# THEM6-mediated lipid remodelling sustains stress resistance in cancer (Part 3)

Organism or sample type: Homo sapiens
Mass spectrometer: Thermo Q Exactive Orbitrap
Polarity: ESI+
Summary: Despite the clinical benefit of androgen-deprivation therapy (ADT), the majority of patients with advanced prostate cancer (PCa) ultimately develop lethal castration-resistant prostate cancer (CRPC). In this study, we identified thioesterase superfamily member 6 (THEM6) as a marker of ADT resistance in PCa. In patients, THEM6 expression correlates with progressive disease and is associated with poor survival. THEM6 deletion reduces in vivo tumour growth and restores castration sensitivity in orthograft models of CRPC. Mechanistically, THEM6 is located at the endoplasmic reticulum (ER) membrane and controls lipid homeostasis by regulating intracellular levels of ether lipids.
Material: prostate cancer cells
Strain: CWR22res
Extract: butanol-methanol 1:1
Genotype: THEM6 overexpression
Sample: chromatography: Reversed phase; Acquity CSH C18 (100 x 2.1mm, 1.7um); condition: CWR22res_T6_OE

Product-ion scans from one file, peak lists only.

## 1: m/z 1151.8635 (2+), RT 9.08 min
mass = [184.0728,599.5064,600.5082,723.4987,724.4965,760.5848,761.5823,782.5635,783.5652,1521.1570,1542.1191,1543.1357,1969.6475,2164.6091]
ab = [100.0,12.2,8.3,17.5,10.6,24.3,33.2,72.3,40.4,27.2,11.5,16.6,13.4,12.3]

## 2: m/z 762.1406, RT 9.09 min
mass = [184.0728,185.0764,186.0772]
ab = [100.0,21.4,6.3]

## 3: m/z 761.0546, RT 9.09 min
mass = [184.0728,185.0763]
ab = [100.0,8.8]

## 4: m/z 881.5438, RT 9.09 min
mass = [63.0881,75.9138,86.0963,146.9814,233.9241,297.8871,399.2939,664.7669,724.4856,783.5696]
ab = [14.2,18.9,24.1,28.6,16.9,15.4,17.1,18.6,44.9,100.0]

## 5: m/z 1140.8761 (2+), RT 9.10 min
mass = [184.0728,185.0761,760.5817,761.5873,762.5905,1520.1577,1521.1591,1522.1611]
ab = [100.0,5.5,48.3,26.4,2.2,12.4,25.0,6.4]

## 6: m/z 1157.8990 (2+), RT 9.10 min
mass = [184.0729,185.0759,760.5825,761.5859,762.5869,1072.1279,1520.1626,1521.1602,1522.1622,2168.0273]
ab = [100.0,6.1,61.1,34.8,2.8,2.4,17.5,35.5,4.7,2.3]

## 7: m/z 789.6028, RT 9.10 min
mass = [71.1004,125.1112,172.1798,184.0728,185.0759,186.0622,186.0771,187.0817,394.9981,474.7986,499.3462,789.6041]
ab = [2.4,2.8,3.5,100.0,35.6,3.7,20.0,3.0,3.7,4.0,3.4,8.8]

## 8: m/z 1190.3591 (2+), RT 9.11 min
mass = [184.0728,185.0553,238.4778,285.1967,297.8346,635.7587,760.5873,761.5922,762.5942,852.7457,1521.1613,1522.1750,1882.3387,2076.3062]
ab = [100.0,9.2,8.8,9.3,10.1,11.6,44.8,37.9,16.2,11.8,26.8,28.2,13.6,16.3]

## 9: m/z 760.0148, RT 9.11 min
mass = [184.0728]
ab = [100.0]

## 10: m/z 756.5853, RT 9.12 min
mass = [97.1207,97.9780,184.0728,194.1487,221.8135,257.3231,267.1637,417.3027,444.3486,490.2119]
ab = [3.1,3.0,100.0,3.3,3.4,3.1,3.8,3.9,3.8,4.5]

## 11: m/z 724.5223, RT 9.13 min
mass = [95.9962,184.1344,214.2478,352.0497,361.2722,580.0150,586.1990,619.6525,636.3627]
ab = [23.2,21.6,29.4,23.2,100.0,24.4,25.0,30.1,27.2]

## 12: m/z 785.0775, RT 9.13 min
mass = [86.0964,146.9820,184.0728,185.0758,339.1709,497.8372,529.7402,600.5072,626.5112,655.2824,742.2633,760.5748,761.5845,783.5613]
ab = [6.9,9.9,100.0,6.0,3.2,3.0,4.0,3.5,4.7,3.1,3.1,5.5,3.7,4.9]

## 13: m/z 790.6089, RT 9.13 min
mass = [81.0696,83.0852,95.0853,97.1008,109.1009,184.0728,265.2519,267.2666,339.2874,352.2828,605.5486]
ab = [2.1,2.1,3.7,2.7,2.3,4.1,3.7,2.0,2.0,2.9,100.0]

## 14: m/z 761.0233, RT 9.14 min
mass = [184.0728,185.0766]
ab = [100.0,5.5]

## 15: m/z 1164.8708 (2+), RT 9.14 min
mass = [167.8865,184.0732,256.5352,622.3677,760.5826,782.5649,809.5859,1199.4696,2141.9399]
ab = [11.4,100.0,15.9,19.4,32.5,65.2,38.1,24.6,24.6]

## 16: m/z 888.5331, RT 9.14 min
mass = [64.0067,97.9561,109.0056,162.0963,343.9485,605.5482]
ab = [4.3,4.8,5.6,5.9,6.1,100.0]

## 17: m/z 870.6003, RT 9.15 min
mass = [81.0408,302.0788,487.8963,567.7054,572.3621,593.5475,645.2362,702.5705,728.7711]
ab = [6.6,7.8,6.9,7.2,8.5,100.0,8.8,7.8,7.7]

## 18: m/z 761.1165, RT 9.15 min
mass = [184.0728,185.0763]
ab = [100.0,9.1]

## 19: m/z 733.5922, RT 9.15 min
mass = [184.0728,185.0766,230.2657,281.1587,476.9397,733.5880]
ab = [100.0,12.7,2.9,2.3,2.4,7.5]

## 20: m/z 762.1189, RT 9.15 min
mass = [184.0728,185.0764,186.0771]
ab = [100.0,21.8,7.4]

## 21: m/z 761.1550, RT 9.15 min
mass = [184.0727,185.0761]
ab = [100.0,13.6]

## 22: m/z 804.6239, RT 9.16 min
mass = [56.0619,135.9945,184.0728,187.2099,273.7142,366.1362,694.8300,760.5815]
ab = [5.1,5.7,100.0,5.7,7.0,7.2,7.0,11.3]

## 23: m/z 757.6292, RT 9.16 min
mass = [65.9109,177.8680,184.0727,185.0768,384.1983,436.9570]
ab = [3.5,5.0,100.0,6.7,4.8,5.6]

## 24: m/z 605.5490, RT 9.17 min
mass = [265.2487,530.6518,579.6956,605.5461]
ab = [37.1,29.0,32.2,100.0]

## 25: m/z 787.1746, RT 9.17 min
mass = [184.0728,185.0763]
ab = [100.0,13.2]

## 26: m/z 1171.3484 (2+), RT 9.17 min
mass = [181.6792,184.0728,204.4356,211.3230,589.5346,605.5546,606.5547,607.5554,760.5830,761.5873,762.5947]
ab = [7.4,100.0,6.5,7.8,9.9,43.0,37.5,19.3,22.9,31.2,11.3]

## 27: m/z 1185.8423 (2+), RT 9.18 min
mass = [181.2237,184.0723,220.9798,270.0155,277.9667,605.5486,606.5528,607.5513,694.7171,849.1157,870.9344,1037.9474,1116.4802,1686.6566]
ab = [2.2,4.3,2.9,2.8,2.9,100.0,52.2,5.1,4.8,3.9,3.7,4.1,4.1,5.2]

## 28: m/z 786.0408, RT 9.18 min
mass = [184.0728]
ab = [100.0]

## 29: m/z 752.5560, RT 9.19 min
mass = [57.0704,85.1012,176.7899,611.5375]
ab = [23.3,23.5,23.7,100.0]

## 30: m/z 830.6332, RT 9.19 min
mass = [60.0840,64.9994,184.0726,222.8580,772.8505,786.5928]
ab = [4.0,4.8,100.0,4.8,7.0,14.6]

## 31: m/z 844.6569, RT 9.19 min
mass = [101.9390,139.8412,184.0729,203.2267,786.5976,831.3038]
ab = [8.0,8.8,100.0,8.3,21.3,10.6]

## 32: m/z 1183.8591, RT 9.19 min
mass = [118.0193,184.0727,185.0754,234.0121,279.2567,310.0017,356.2232,424.9059,605.5490,606.5511,786.5925,787.5930]
ab = [3.2,100.0,5.3,4.0,3.4,3.3,3.6,4.0,49.6,19.9,12.8,9.2]

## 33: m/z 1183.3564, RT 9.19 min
mass = [184.0729,575.7335,605.5483,606.5512,786.5966,787.6025]
ab = [100.0,3.5,46.2,5.4,19.8,6.4]

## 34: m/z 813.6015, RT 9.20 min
mass = [86.0004,120.9661,184.0729,185.0771,186.0779,207.9977,208.9988,416.3691,606.5500,628.5378,808.1403]
ab = [5.4,9.6,86.1,30.9,13.2,100.0,6.6,7.3,14.2,7.7,8.3]

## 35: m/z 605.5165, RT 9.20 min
mass = [53.0565,67.0411,94.9461,258.1230]
ab = [85.0,74.7,97.9,100.0]

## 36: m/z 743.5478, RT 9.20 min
mass = [152.0853,176.1233,184.0732,279.2882,282.2503,602.5248]
ab = [16.6,15.3,42.3,21.1,17.3,100.0]

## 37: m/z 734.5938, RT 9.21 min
mass = [184.0729]
ab = [100.0]

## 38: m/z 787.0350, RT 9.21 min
mass = [184.0729,185.0765]
ab = [100.0,4.9]

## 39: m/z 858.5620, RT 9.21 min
mass = [63.0151,77.9288,165.8650,184.0731,203.2323,222.0289,283.2281,380.7785,427.3403,514.9860,542.9025,760.5758]
ab = [8.8,8.3,8.5,100.0,8.7,9.2,10.1,10.2,9.6,11.1,10.4,37.1]

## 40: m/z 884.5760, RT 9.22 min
mass = [184.0729,302.1957,328.7372,607.5524,777.5540,786.5988]
ab = [100.0,2.0,2.1,7.6,2.3,20.9]

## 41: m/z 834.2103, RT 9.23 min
mass = [167.0556,184.0721,239.0936,261.1396,318.1943,681.5300]
ab = [71.8,100.0,69.9,41.0,41.9,50.7]

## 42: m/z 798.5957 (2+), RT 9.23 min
mass = [184.0729,185.0766,186.0776,540.3024,625.5214,626.5208,749.5138,750.5135,786.6021,787.6055,788.6144,808.5823,809.5820,810.5919]
ab = [100.0,8.0,2.8,2.2,3.1,6.7,4.5,2.8,3.9,6.8,2.9,5.1,11.7,7.6]

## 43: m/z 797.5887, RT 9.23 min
mass = [86.0961,146.9817,184.0728,185.0766,625.5131,749.5031,786.5916]
ab = [4.9,5.7,100.0,6.6,5.3,3.9,2.5]

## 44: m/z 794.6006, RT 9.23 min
mass = [184.0485,184.0728,605.5489,609.5618,651.5323,652.5406,653.5419,786.5936,794.5969]
ab = [2.1,100.0,25.9,4.5,2.1,2.9,28.2,8.0,2.8]

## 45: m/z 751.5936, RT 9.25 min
mass = [91.0543,95.0852,131.0851,184.0729,185.0763,186.0774,187.0815,307.2952,359.2556,360.2597,362.2174,392.2895,393.2950,751.5848]
ab = [4.5,5.3,4.9,100.0,33.1,27.4,4.2,3.8,22.9,26.4,4.2,7.4,12.5,10.4]

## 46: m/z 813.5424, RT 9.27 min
mass = [69.9658,139.8463,184.0481,184.0728,185.0765,186.0763,207.9981,296.9855,405.2838]
ab = [2.2,2.3,2.8,100.0,14.3,2.3,17.3,2.7,2.4]

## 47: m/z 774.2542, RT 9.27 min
mass = [184.0728,355.0674]
ab = [100.0,2.2]

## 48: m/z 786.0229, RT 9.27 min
mass = [184.0728]
ab = [100.0]

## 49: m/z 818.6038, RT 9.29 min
mass = [184.0728,818.5995]
ab = [100.0,6.0]

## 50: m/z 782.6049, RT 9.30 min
mass = [86.0962,146.9817,184.0728,599.5012,723.4868]
ab = [5.8,9.0,100.0,11.2,6.2]

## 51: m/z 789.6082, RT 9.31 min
mass = [184.0728,185.0765,186.0771,789.6067]
ab = [100.0,32.4,23.3,7.7]

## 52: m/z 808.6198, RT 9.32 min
mass = [84.0121,86.0961,146.9812,184.0729,376.7461,495.7783,546.6950,603.5302,625.5168,683.6898,749.5109,768.3828]
ab = [3.1,9.8,30.4,100.0,4.3,4.7,4.4,7.3,40.6,5.2,22.3,4.6]

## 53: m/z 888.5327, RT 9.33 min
mass = [69.2622,71.9701,91.2917,100.3276,119.7886,605.5475,618.2797]
ab = [12.2,15.1,19.6,15.9,12.9,100.0,15.8]

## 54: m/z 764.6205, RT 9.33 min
mass = [184.0727,185.0762,186.0769,346.2555,387.2879,451.4410,473.8838,631.1757,715.6139]
ab = [100.0,7.7,6.7,4.3,6.3,3.3,3.1,3.2,3.6]

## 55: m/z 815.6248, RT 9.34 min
mass = [103.0985,139.9279,162.8651,184.0729,185.0765,186.0777,322.3630,327.8065,364.8032,407.8338,450.9462,633.2139,635.3004,757.8438]
ab = [13.3,13.5,12.8,100.0,38.9,30.4,12.3,12.6,13.6,13.0,12.5,13.9,16.5,14.3]

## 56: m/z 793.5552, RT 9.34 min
mass = [58.9356,184.0730,230.9908,268.2694,299.7488,300.2753,380.2922,426.8215,458.7431,476.8340,608.5552,652.5329]
ab = [23.1,74.3,35.6,29.4,27.7,32.6,27.6,29.9,29.7,29.0,45.1,100.0]

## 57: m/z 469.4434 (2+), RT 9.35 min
mass = [89.2954,91.0128,91.2929,98.1763,113.0991,268.2979,326.2950,341.3513,469.4427,937.6310]
ab = [13.6,13.3,27.4,12.7,14.6,39.0,31.1,100.0,26.6,19.5]

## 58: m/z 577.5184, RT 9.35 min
mass = [121.8553,258.9749,292.1236,315.8156,577.5177]
ab = [76.1,78.5,100.0,89.4,94.0]

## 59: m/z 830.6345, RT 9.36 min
mass = [60.9734,75.9534,87.9690,184.0732,245.7201,324.0833,823.7149]
ab = [10.4,12.0,12.9,100.0,14.8,13.7,19.1]

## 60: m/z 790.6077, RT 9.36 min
mass = [81.0696,83.0853,95.0853,97.1009,109.1010,184.0728,185.0756,186.0773,265.2513,341.3038,352.2839,605.5486]
ab = [2.3,2.3,3.1,2.3,2.1,11.8,3.7,2.7,4.9,2.6,3.4,100.0]

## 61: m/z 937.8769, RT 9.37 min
mass = [78.3012,80.1158,85.5085,88.7587,91.2949,210.0930,341.3497]
ab = [38.4,36.5,43.8,37.9,36.0,43.9,100.0]

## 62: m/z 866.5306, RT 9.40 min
mass = [151.9245,209.7749,220.7838,335.2076,341.3043,513.0546,569.4676,627.5330]
ab = [5.6,6.1,5.4,5.9,22.2,6.8,5.9,100.0]

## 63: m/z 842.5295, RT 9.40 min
mass = [81.9114,265.2512,487.1487,565.5502,603.5338,657.5812]
ab = [6.2,7.9,7.7,25.8,100.0,37.4]

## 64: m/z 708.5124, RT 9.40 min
mass = [153.1143,286.2444,379.0249,511.4987,551.3232,607.3900,607.7856,663.4481,703.1025]
ab = [34.8,42.0,34.4,45.3,52.4,62.8,38.2,100.0,43.4]

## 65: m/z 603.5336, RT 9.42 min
mass = [72.8945,113.9800,303.3024,385.1564,603.5335]
ab = [88.0,95.1,100.0,88.9,96.9]

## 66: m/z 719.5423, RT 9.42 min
mass = [184.0728,185.0763,578.5206]
ab = [100.0,14.0,10.7]

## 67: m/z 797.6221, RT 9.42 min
mass = [89.8932,92.8654,115.8556,117.1456,146.9814,184.0726,185.0766,263.1801,519.5461,549.8939,656.5562,738.5105,751.6880,752.2370]
ab = [3.8,3.7,4.1,4.3,9.9,100.0,11.1,4.2,4.4,4.3,4.1,5.7,4.8,4.8]

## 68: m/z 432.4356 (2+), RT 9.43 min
mass = [82.1485,91.2919,96.9484,101.2817,268.2985,314.3309,333.8919,423.9307,432.4342,520.6060,737.6354]
ab = [9.2,14.3,10.6,9.4,15.3,12.1,12.1,11.5,100.0,10.7,12.3]

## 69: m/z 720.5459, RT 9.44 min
mass = [184.0728,185.0763,186.0771,579.5233]
ab = [100.0,21.6,8.1,3.5]

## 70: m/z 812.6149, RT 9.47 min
mass = [184.0728,812.6151]
ab = [100.0,6.4]

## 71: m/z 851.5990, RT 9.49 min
mass = [71.0853,168.9661,184.0729,292.7813,375.0179,385.4759,491.0710,531.9175,547.3368,591.5670]
ab = [45.4,27.1,71.2,27.7,25.2,26.4,25.3,26.4,28.9,100.0]

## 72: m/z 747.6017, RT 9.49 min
mass = [184.0728,185.0766,186.0770,189.9340,214.8561,276.1133,478.3547,491.4914,509.7056,606.5421,622.3374,689.1223,747.5966]
ab = [100.0,32.3,15.8,2.1,2.2,2.1,2.3,2.5,2.1,17.7,2.4,2.4,9.3]

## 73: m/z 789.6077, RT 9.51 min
mass = [63.9109,175.9300,184.0728,185.0765,186.0767]
ab = [4.6,5.6,100.0,25.5,14.4]

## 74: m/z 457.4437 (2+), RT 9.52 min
mass = [91.2935,130.7285,172.5062,175.2996,248.8353,268.2968,314.2954,341.3518,360.2893,457.4422,530.8708,615.6223,632.6271,830.6511]
ab = [37.9,29.7,25.0,25.7,24.6,33.1,33.6,87.1,31.1,100.0,25.9,25.8,29.0,27.6]

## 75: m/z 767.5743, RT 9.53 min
mass = [80.9529,103.1326,146.9817,155.0446,249.7254,362.0944,362.7106,389.9254,534.9133,555.2891,572.3038,708.4944,767.5697]
ab = [19.6,17.9,59.9,19.2,22.3,23.3,20.0,22.4,26.3,22.8,24.0,93.5,100.0]

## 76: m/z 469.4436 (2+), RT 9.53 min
mass = [66.8961,69.8560,91.2947,134.4641,268.2994,309.3401,326.2903,341.3517,370.1862,384.2890,393.3303,469.4399,517.8132,534.6729]
ab = [11.2,11.1,15.9,12.0,29.3,13.4,17.2,100.0,15.0,16.7,13.3,25.8,13.2,15.7]

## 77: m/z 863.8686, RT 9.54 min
mass = [82.0230,184.0733,201.1949,334.8823,341.3510,386.1193]
ab = [31.9,100.0,33.4,35.7,50.7,33.1]

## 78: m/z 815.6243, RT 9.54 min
mass = [184.0729,185.0763,186.0771,315.7064,815.6144]
ab = [100.0,22.4,20.3,5.9,7.6]

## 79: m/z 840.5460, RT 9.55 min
mass = [111.0420,120.8811,122.1108,122.1484,176.7826,184.0727,185.0757,188.2028,225.8332,273.0416,290.8651,346.1124,683.4916,742.5703]
ab = [12.3,12.9,15.2,14.7,15.1,100.0,15.6,14.0,13.8,16.6,16.3,15.4,67.2,90.6]

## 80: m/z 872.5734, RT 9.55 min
mass = [94.1202,184.0727,186.8102,211.2360,752.9390,774.5936]
ab = [8.0,100.0,7.8,8.6,8.9,24.0]

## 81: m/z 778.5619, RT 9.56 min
mass = [68.9586,171.8868,184.0729,185.0765,186.0771,385.2720,386.2756,387.2781,393.2977,471.1457,593.5436,684.1006,720.5870]
ab = [3.0,3.6,100.0,8.4,11.6,9.0,13.2,13.8,4.5,3.9,8.4,3.9,7.9]

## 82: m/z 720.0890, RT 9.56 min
mass = [184.0728]
ab = [100.0]

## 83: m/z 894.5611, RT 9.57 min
mass = [90.9961,377.2885,453.7023,484.8227,796.5774]
ab = [34.5,42.4,56.0,43.3,100.0]

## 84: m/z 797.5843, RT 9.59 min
mass = [86.0964,146.9816,184.0729,185.0765,186.0774,738.5068]
ab = [3.0,2.2,100.0,13.6,2.5,2.1]

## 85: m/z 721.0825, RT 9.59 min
mass = [184.0729,185.0763]
ab = [100.0,7.7]

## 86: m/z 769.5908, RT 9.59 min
mass = [127.1121,146.9812,184.0722,249.8392,267.0613,341.3035,342.3078,374.9431,564.5403,627.5338,628.5358,636.1702,710.5104,769.5848]
ab = [6.2,11.7,31.1,7.2,7.0,21.1,11.8,7.2,9.0,12.8,100.0,7.6,29.7,27.3]

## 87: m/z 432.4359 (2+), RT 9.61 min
mass = [68.0805,81.7343,91.2936,219.8109,245.0090,268.2982,310.2718,338.5017,341.3526,423.4305,432.4343,494.0859,531.6481,773.3181]
ab = [7.1,6.7,8.6,7.1,7.5,11.4,11.4,7.7,9.7,14.7,100.0,7.2,7.7,7.7]

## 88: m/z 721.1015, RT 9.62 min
mass = [184.0728,185.0763]
ab = [100.0,9.6]

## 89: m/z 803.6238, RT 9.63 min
mass = [58.0775,110.9967,184.0727,185.0769,186.0770,271.1977,386.2743,717.6129,776.2656]
ab = [4.9,4.8,100.0,26.4,24.3,5.8,10.1,6.1,6.9]

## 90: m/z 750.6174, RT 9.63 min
mass = [68.9771,70.0705,101.9167,113.8866,184.0724,185.0761,186.0774,187.0800,227.7523,397.2135]
ab = [4.4,4.4,4.6,5.3,100.0,55.1,49.7,9.0,6.0,6.0]

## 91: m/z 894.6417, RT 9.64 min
mass = [71.0854,137.8847,314.3076,527.1772,617.5823,699.2501]
ab = [29.9,25.1,28.5,31.6,100.0,28.7]
